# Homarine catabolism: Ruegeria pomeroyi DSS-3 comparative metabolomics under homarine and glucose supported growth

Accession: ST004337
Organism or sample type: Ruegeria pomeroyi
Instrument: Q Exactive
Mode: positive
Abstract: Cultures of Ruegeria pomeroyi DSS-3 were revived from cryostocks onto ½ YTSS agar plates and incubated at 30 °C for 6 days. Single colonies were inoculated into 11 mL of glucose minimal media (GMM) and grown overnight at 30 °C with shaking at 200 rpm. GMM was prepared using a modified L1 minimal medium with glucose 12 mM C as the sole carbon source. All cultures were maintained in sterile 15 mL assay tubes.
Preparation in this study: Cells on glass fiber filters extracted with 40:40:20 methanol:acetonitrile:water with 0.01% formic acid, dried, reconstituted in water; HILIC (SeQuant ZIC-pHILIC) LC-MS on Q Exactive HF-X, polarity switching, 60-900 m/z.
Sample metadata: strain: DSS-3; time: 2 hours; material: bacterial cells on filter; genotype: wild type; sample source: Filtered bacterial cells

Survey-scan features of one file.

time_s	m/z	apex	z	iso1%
1481	153.0658	2.2e4	-	-
1482	102.0223	5.4e4	-	-
1482	143.9968	3.3e4	-	-
1482	61.0510	3.0e4	-	-
1482	157.0860	2.7e4	-	-
1482	157.1223	2.6e4	-	-
1482	132.1020	2.5e4	-	-
1482	185.1173	2.3e4	-	-
1483	137.9839	1.7e5	-	-
1483	144.1131	1.3e5	-	-
1483	137.0502	1.0e5	-	-
1483	179.0104	5.1e4	-	-
1483	85.0515	3.9e4	-	-
1483	234.0769	3.3e4	-	-
1483	142.9481	3.0e4	-	-
1483	120.0790	2.8e4	-	-
1483	196.1193	2.2e4	-	-
1483	196.0170	2.1e4	-	-
1483	149.0558	2.0e4	-	-
1483	60.0674	2.0e4	-	-
1483	244.9343	1.8e4	-	-
1484	200.0881	7.1e4	-	-
1484	116.0903	2.6e4	-	-
1484	213.0773	2.5e4	-	-
1484	165.0510	2.2e4	-	-
1484	192.1243	2.2e4	-	-
1484	168.9459	1.9e4	-	-
1484	123.1171	1.8e4	-	-
1485	143.0484	1.2e5	-	-
1485	102.0343	7.6e4	-	-
1485	136.9499	6.0e4	-	-
1485	123.0806	2.8e4	-	-
1485	120.0559	2.7e4	-	-
1485	102.1282	2.6e4	-	-
1485	115.0757	2.5e4	-	-
1486	123.0555	1.2e5	-	-
1486	100.0398	9.0e4	-	-
1486	170.1176	3.6e4	-	-
1486	185.1397	2.9e4	-	-
1486	84.0814	2.4e4	-	-
